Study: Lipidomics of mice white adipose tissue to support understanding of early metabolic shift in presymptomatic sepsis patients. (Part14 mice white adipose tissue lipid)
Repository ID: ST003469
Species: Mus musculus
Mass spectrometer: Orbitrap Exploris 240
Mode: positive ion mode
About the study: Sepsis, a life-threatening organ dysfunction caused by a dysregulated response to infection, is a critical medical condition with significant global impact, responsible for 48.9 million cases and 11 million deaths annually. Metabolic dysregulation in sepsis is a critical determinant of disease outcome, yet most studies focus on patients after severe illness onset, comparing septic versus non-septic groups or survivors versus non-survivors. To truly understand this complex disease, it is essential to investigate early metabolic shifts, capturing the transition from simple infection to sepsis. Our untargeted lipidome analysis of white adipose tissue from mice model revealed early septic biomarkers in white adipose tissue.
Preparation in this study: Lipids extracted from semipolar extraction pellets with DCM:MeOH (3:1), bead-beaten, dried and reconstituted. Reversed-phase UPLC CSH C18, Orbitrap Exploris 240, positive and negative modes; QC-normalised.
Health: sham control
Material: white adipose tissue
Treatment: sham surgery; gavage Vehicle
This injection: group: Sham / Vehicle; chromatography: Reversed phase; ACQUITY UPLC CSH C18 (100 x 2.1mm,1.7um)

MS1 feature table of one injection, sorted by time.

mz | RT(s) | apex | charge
202.078 | 455 | 4.4e6 | 1
788.233 | 455 | 3.1e6 | 1
864.230 | 455 | 2.8e6 | 1
879.241 | 455 | 2.3e6 | -
912.200 | 455 | 1.7e6 | -
705.591 | 455 | 1.1e6 | 1
835.219 | 455 | 1.1e6 | -
802.160 | 455 | 9.3e5 | -
803.161 | 455 | 9.1e5 | -
842.155 | 455 | 7.4e5 | 1
841.153 | 455 | 7.4e5 | -
893.256 | 456 | 1.5e6 | -
914.196 | 456 | 1.3e6 | -
892.254 | 456 | 1.0e6 | -
878.160 | 456 | 8.4e5 | -
729.122 | 456 | 5.7e5 | 1
518.493 | 456 | 5.2e5 | -
790.538 | 456 | 2.3e6 | 1
822.173 | 456 | 1.0e6 | -
536.504 | 456 | 6.5e5 | 1
852.144 | 456 | 4.8e5 | -
972.166 | 457 | 6.0e5 | -
804.162 | 457 | 4.5e5 | -
1060.235 | 458 | 7.9e5 | 1
911.218 | 459 | 7.5e5 | -
986.217 | 461 | 1.2e6 | 1
579.105 | 461 | 7.2e5 | 1
563.074 | 461 | 4.0e5 | -
780.551 | 462 | 2.7e6 | 1
832.295 | 462 | 2.5e6 | 1
758.222 | 462 | 1.5e6 | -
812.544 | 462 | 5.1e5 | 1
778.156 | 462 | 4.6e5 | -
802.248 | 462 | 2.5e6 | -
803.248 | 462 | 2.3e6 | -
790.248 | 462 | 1.7e6 | 1
725.164 | 462 | 1.1e6 | 1
712.204 | 462 | 9.0e5 | 1
862.287 | 463 | 1.8e6 | 1
686.183 | 463 | 1.5e6 | 1
778.325 | 463 | 3.9e5 | -
800.160 | 464 | 2.8e6 | 1
711.203 | 464 | 1.2e6 | -
759.223 | 464 | 1.1e6 | -
985.236 | 464 | 5.1e5 | -
758.661 | 464 | 7.6e5 | -
842.522 | 464 | 6.6e5 | -
796.526 | 464 | 4.2e5 | 1
667.177 | 465 | 1.2e6 | 1
984.236 | 467 | 5.1e5 | -
906.314 | 470 | 9.6e5 | -
907.314 | 470 | 9.4e5 | -
878.285 | 470 | 8.2e5 | 1
687.220 | 470 | 2.0e6 | -
688.217 | 470 | 1.5e6 | -
714.251 | 470 | 7.3e5 | -
1074.287 | 470 | 7.1e5 | 1
701.170 | 471 | 6.2e5 | -
580.494 | 471 | 4.9e5 | 1
730.265 | 472 | 4.3e6 | -
721.163 | 472 | 1.4e6 | 1
732.263 | 472 | 1.0e6 | -
689.217 | 472 | 7.6e5 | -
447.118 | 472 | 5.5e5 | 1
742.283 | 473 | 1.7e6 | 1
596.157 | 473 | 4.4e5 | -
727.246 | 473 | 6.2e5 | -
860.184 | 473 | 4.1e5 | -
729.267 | 474 | 5.9e6 | -
593.158 | 474 | 2.6e6 | 1
896.276 | 474 | 1.2e6 | 1
733.261 | 474 | 3.7e5 | -
880.261 | 475 | 5.1e6 | 1
731.265 | 475 | 2.3e6 | -
873.159 | 475 | 1.2e6 | 1
969.260 | 475 | 1.1e6 | 1
968.258 | 475 | 1.1e6 | -
940.228 | 475 | 9.1e5 | 1
715.249 | 475 | 5.6e5 | -
468.337 | 475 | 5.0e5 | -
877.158 | 475 | 3.9e5 | -
908.292 | 475 | 3.8e6 | 1
912.197 | 475 | 2.4e6 | 1
894.277 | 475 | 1.8e6 | -
452.363 | 475 | 1.3e6 | 1
858.185 | 475 | 1.0e6 | 1
857.184 | 475 | 1.0e6 | -
817.191 | 475 | 9.0e5 | 1
806.568 | 475 | 6.1e5 | 1
955.245 | 475 | 4.4e5 | 1
445.367 | 475 | 4.1e5 | -
895.278 | 476 | 1.7e6 | -
740.522 | 477 | 2.8e6 | 1
1046.201 | 479 | 4.2e5 | -
1065.214 | 479 | 3.8e5 | 1
1044.202 | 479 | 4.5e5 | -
1222.198 | 482 | 3.3e6 | 1
1164.136 | 482 | 2.6e6 | -
938.286 | 483 | 3.6e6 | -
1166.135 | 483 | 2.7e6 | 1
281.051 | 483 | 2.2e6 | -
958.298 | 483 | 2.1e6 | -
415.037 | 483 | 1.7e6 | -
227.452 | 483 | 1.5e6 | -
965.297 | 484 | 6.0e6 | -
971.313 | 484 | 2.4e6 | -
1165.136 | 484 | 2.1e6 | -
819.211 | 484 | 1.9e6 | -
266.999 | 484 | 1.3e6 | -
949.197 | 484 | 4.4e6 | 1
928.145 | 484 | 3.8e6 | -
939.287 | 484 | 3.6e6 | -
980.268 | 484 | 2.2e6 | -
879.284 | 484 | 1.9e6 | -
227.449 | 484 | 1.9e6 | -
270.975 | 484 | 1.6e6 | -
957.298 | 485 | 6.1e6 | -
925.427 | 485 | 5.0e6 | -
926.425 | 485 | 4.8e6 | 1
225.043 | 485 | 4.3e6 | -
231.071 | 485 | 3.8e6 | -
925.080 | 485 | 3.1e6 | 1
1220.199 | 485 | 2.4e6 | -
248.059 | 485 | 2.2e6 | -
372.102 | 485 | 2.0e6 | -
231.442 | 485 | 1.1e6 | -
445.120 | 486 | 5.5e6 | 1
360.029 | 486 | 4.2e6 | -
970.318 | 486 | 3.8e6 | -
932.216 | 486 | 3.8e6 | -
933.218 | 486 | 3.6e6 | -
818.213 | 486 | 3.4e6 | -
231.571 | 486 | 2.9e6 | -
909.246 | 486 | 2.8e6 | -
227.022 | 486 | 2.2e6 | -
431.087 | 486 | 2.2e6 | -
975.281 | 486 | 2.0e6 | -
925.114 | 486 | 6.6e6 | 1
430.089 | 486 | 3.7e6 | -
341.018 | 486 | 3.6e6 | -
308.026 | 486 | 3.6e6 | -
231.321 | 486 | 3.0e6 | -
361.026 | 486 | 2.8e6 | -
286.010 | 486 | 2.3e6 | -
519.139 | 486 | 2.0e6 | -
628.195 | 486 | 1.9e6 | -
283.030 | 486 | 1.7e6 | -
231.820 | 486 | 1.7e6 | -
429.089 | 487 | 6.7e6 | -
285.010 | 487 | 6.4e6 | -
950.284 | 487 | 2.8e6 | -
926.459 | 487 | 2.6e6 | -
976.281 | 487 | 2.4e6 | 1
269.978 | 487 | 1.7e6 | -
373.098 | 487 | 1.4e6 | -
653.125 | 488 | 6.5e6 | 1
906.314 | 488 | 2.0e6 | 1
833.225 | 488 | 4.4e6 | 1
940.286 | 488 | 2.8e6 | 1
223.064 | 488 | 2.2e6 | -
702.212 | 489 | 2.7e6 | -
704.211 | 490 | 1.5e6 | -
835.224 | 490 | 3.3e6 | -
878.283 | 490 | 2.8e6 | -
766.538 | 491 | 4.3e6 | 1
923.310 | 491 | 8.2e5 | -
745.260 | 492 | 1.3e6 | -
463.130 | 492 | 9.4e5 | -
746.259 | 492 | 1.1e6 | -
759.573 | 492 | 8.9e5 | -
670.151 | 492 | 5.8e5 | -
860.185 | 493 | 5.4e6 | -
886.258 | 493 | 8.8e5 | -
744.259 | 494 | 1.4e6 | -
745.151 | 494 | 3.3e6 | -
746.153 | 494 | 3.0e6 | 1
703.214 | 494 | 1.5e6 | -
914.290 | 494 | 1.2e6 | 1
879.157 | 494 | 7.1e5 | -
861.183 | 495 | 3.1e6 | 1
878.243 | 495 | 1.2e6 | -
752.607 | 495 | 4.1e6 | -
866.246 | 495 | 1.6e6 | 1
879.242 | 495 | 1.5e6 | -
775.595 | 495 | 1.3e6 | -
763.198 | 495 | 5.6e5 | -
785.589 | 496 | 4.9e6 | -
810.601 | 496 | 1.3e6 | 1
671.242 | 496 | 4.8e5 | -
862.288 | 496 | 3.7e5 | -
1000.271 | 497 | 5.6e5 | -
1206.182 | 497 | 4.1e5 | -
1164.137 | 497 | 4.4e6 | 1
1220.199 | 497 | 2.5e6 | 1
1207.184 | 497 | 5.8e5 | 1
649.476 | 497 | 5.8e5 | -
1223.199 | 498 | 2.1e6 | 1
766.575 | 499 | 1.2e6 | 1
786.592 | 499 | 1.1e6 | -
1192.167 | 499 | 9.3e5 | 1
804.265 | 500 | 3.7e6 | -
805.265 | 500 | 3.1e6 | 1
738.505 | 500 | 4.7e5 | -
741.195 | 501 | 5.8e6 | 1
781.187 | 501 | 1.1e6 | 1
1160.232 | 501 | 7.6e5 | -
669.155 | 501 | 4.2e5 | -
1104.170 | 501 | 3.6e6 | 1
744.196 | 501 | 1.7e6 | 1
986.221 | 501 | 1.1e6 | -
987.218 | 501 | 1.1e6 | 1
1161.233 | 501 | 1.1e6 | 1
722.273 | 501 | 6.4e5 | 1
1132.201 | 501 | 4.8e5 | 1
746.570 | 501 | 4.4e5 | 1
797.162 | 502 | 1.2e6 | 1
833.296 | 502 | 4.5e5 | -
834.294 | 502 | 4.2e5 | 1
748.528 | 503 | 4.2e6 | 1
984.236 | 503 | 7.9e5 | 1
967.279 | 504 | 1.4e6 | -
966.280 | 504 | 1.3e6 | -
1134.197 | 504 | 5.2e5 | -
968.260 | 505 | 1.5e6 | 1
832.295 | 505 | 7.1e5 | -
646.275 | 505 | 4.7e5 | 1
728.266 | 505 | 9.9e5 | 1
940.230 | 505 | 6.7e5 | 1
804.226 | 507 | 9.6e5 | 1
836.197 | 509 | 1.5e6 | 1
865.231 | 509 | 4.8e5 | -
606.509 | 510 | 3.5e6 | 1
611.465 | 511 | 1.4e6 | 1
627.439 | 511 | 9.8e5 | 1
864.230 | 511 | 6.4e5 | -
634.541 | 511 | 4.5e5 | 1
704.212 | 512 | 6.7e5 | 1
702.213 | 513 | 1.2e6 | -
772.586 | 513 | 4.8e5 | 1
703.213 | 514 | 8.9e5 | -
796.585 | 514 | 5.2e5 | 1
1029.225 | 514 | 3.7e5 | 1
764.520 | 515 | 6.0e5 | -
1045.205 | 516 | 1.2e6 | 1
1044.204 | 516 | 1.1e6 | -
1062.216 | 517 | 7.1e5 | 1
774.543 | 517 | 4.7e5 | 1
596.169 | 518 | 3.0e6 | 1
996.201 | 524 | 2.1e6 | 1
976.084 | 524 | 9.0e5 | 1
975.083 | 524 | 8.9e5 | -
1010.216 | 525 | 3.9e6 | 1
875.182 | 525 | 1.9e6 | -
982.185 | 526 | 5.7e6 | 1
938.247 | 526 | 8.7e5 | 1
980.168 | 526 | 3.9e5 | 1
910.218 | 526 | 3.0e6 | 1
876.182 | 526 | 1.7e6 | 1
728.266 | 526 | 1.5e6 | 1
880.261 | 526 | 1.2e6 | 1
768.590 | 526 | 4.9e5 | 1
890.234 | 526 | 4.3e5 | 1
1074.287 | 527 | 2.2e6 | 1
852.235 | 528 | 2.4e6 | 1
889.232 | 528 | 4.1e5 | -
817.192 | 528 | 3.9e5 | -
721.164 | 528 | 3.7e5 | 1
835.220 | 530 | 4.1e5 | -
711.566 | 534 | 4.8e5 | 1
760.201 | 534 | 1.8e6 | 1
743.173 | 534 | 4.0e5 | 1
772.585 | 535 | 2.9e6 | 1
1149.306 | 536 | 1.2e6 | 1
1148.306 | 536 | 1.0e6 | -
240.096 | 538 | 4.0e5 | -
985.238 | 539 | 6.9e5 | -
1133.201 | 539 | 3.7e6 | 1
1111.173 | 539 | 5.5e5 | 1
1131.185 | 539 | 4.5e5 | -
1160.233 | 540 | 6.2e6 | 1
637.480 | 540 | 4.4e6 | 1
653.454 | 540 | 2.9e6 | 1
660.557 | 540 | 1.7e6 | 1
674.572 | 540 | 9.8e5 | 1
1127.099 | 540 | 6.6e5 | 1
615.499 | 540 | 4.6e5 | 1
1087.144 | 540 | 4.0e5 | 1
1146.216 | 541 | 1.6e6 | 1
1125.100 | 541 | 5.8e5 | 1
1132.200 | 542 | 3.6e6 | -
1110.171 | 542 | 1.6e6 | -
656.525 | 543 | 3.7e5 | 1
724.528 | 544 | 5.5e6 | 1
954.154 | 546 | 6.7e5 | -
1073.235 | 547 | 1.7e6 | -
1075.231 | 547 | 8.4e5 | -
810.601 | 547 | 7.5e5 | 1
929.249 | 547 | 4.3e6 | 1
982.312 | 547 | 2.8e6 | 1
909.226 | 547 | 1.7e6 | -
968.296 | 547 | 1.7e6 | 1
931.203 | 547 | 1.5e6 | 1
947.178 | 547 | 1.4e6 | 1
886.342 | 547 | 8.8e5 | 1
804.161 | 547 | 4.6e5 | 1
957.153 | 547 | 3.7e5 | -
714.250 | 548 | 4.8e6 | 1
801.162 | 548 | 1.4e6 | 1
908.238 | 548 | 1.1e6 | -
1074.290 | 548 | 8.8e5 | 1
955.155 | 548 | 6.2e5 | -
744.590 | 548 | 4.8e5 | -
954.280 | 549 | 3.9e6 | 1
1072.234 | 549 | 1.6e6 | -
1074.231 | 549 | 1.2e6 | -
1076.224 | 549 | 4.4e5 | 1
910.221 | 549 | 2.2e6 | 1
731.606 | 549 | 1.7e6 | 1
1087.251 | 549 | 7.5e5 | 1
1086.250 | 550 | 6.5e5 | -
834.601 | 551 | 1.7e6 | 1
1100.266 | 553 | 2.1e6 | 1
750.543 | 553 | 9.5e5 | 1
654.211 | 553 | 8.8e5 | 1
922.218 | 558 | 7.3e5 | 1
518.457 | 558 | 5.5e5 | 1
594.244 | 559 | 5.3e6 | 1
546.488 | 559 | 7.6e5 | 1
490.426 | 559 | 6.9e5 | 1
473.399 | 559 | 3.9e5 | 1
950.249 | 559 | 7.8e5 | 1
1194.818 | 563 | 7.7e5 | 1
822.203 | 563 | 5.1e5 | 1
1215.747 | 564 | 4.7e5 | 1
763.236 | 567 | 7.6e5 | 1
760.238 | 568 | 2.6e6 | 1
890.282 | 569 | 1.1e6 | 1
834.219 | 570 | 6.5e6 | 1
1132.200 | 570 | 1.0e6 | -
700.528 | 570 | 1.3e6 | -
1165.229 | 570 | 6.5e5 | -
687.498 | 571 | 5.3e5 | -
1146.214 | 571 | 4.8e5 | -
984.238 | 572 | 1.2e6 | 1
1133.202 | 572 | 1.2e6 | 1
1149.305 | 572 | 6.0e5 | -
389.397 | 572 | 4.3e5 | -
1160.233 | 572 | 2.9e6 | 1
701.530 | 572 | 7.1e5 | -
703.469 | 572 | 3.7e5 | -
702.213 | 573 | 1.4e6 | -
1074.287 | 573 | 1.3e6 | 1
1147.217 | 573 | 6.2e5 | 1
682.541 | 574 | 1.1e6 | -
1150.302 | 574 | 6.5e5 | 1
227.452 | 574 | 3.9e5 | -
416.037 | 574 | 3.7e5 | -
893.212 | 574 | 3.3e6 | -
839.209 | 574 | 2.6e6 | 1
819.198 | 574 | 2.1e6 | 1
1077.287 | 574 | 1.1e6 | 1
281.051 | 574 | 6.8e5 | -
356.071 | 574 | 6.5e5 | -
357.067 | 574 | 4.9e5 | -
205.067 | 574 | 4.5e5 | -
205.072 | 574 | 4.5e5 | -
308.026 | 574 | 4.1e5 | -
519.139 | 574 | 4.0e5 | -
741.195 | 575 | 5.5e6 | 1
860.329 | 575 | 4.8e6 | 1
864.266 | 575 | 3.8e6 | -
865.267 | 575 | 3.7e6 | 1
930.246 | 575 | 3.6e6 | -
819.178 | 575 | 3.2e6 | 1
299.062 | 575 | 3.1e6 | 1
968.296 | 575 | 1.8e6 | 1
948.179 | 575 | 1.6e6 | 1
819.410 | 575 | 1.3e6 | -
859.306 | 575 | 1.1e6 | -
445.120 | 575 | 1.0e6 | -
821.359 | 575 | 9.4e5 | -
864.322 | 575 | 9.0e5 | 1
819.150 | 575 | 7.6e5 | -
972.292 | 575 | 7.4e5 | -
803.256 | 575 | 7.4e5 | 1
981.334 | 575 | 7.0e5 | -
935.201 | 575 | 6.9e5 | -
227.449 | 575 | 4.9e5 | -
204.567 | 575 | 4.7e5 | -
1064.213 | 575 | 4.5e5 | -
757.621 | 575 | 4.4e5 | -
815.215 | 575 | 3.8e5 | -
819.381 | 576 | 3.4e6 | 1
931.197 | 576 | 1.9e6 | 1
203.086 | 576 | 1.7e6 | -
503.108 | 576 | 1.1e6 | 1
285.010 | 576 | 8.5e5 | -
204.573 | 576 | 8.2e5 | -
730.539 | 576 | 6.2e5 | -
204.823 | 576 | 5.6e5 | -
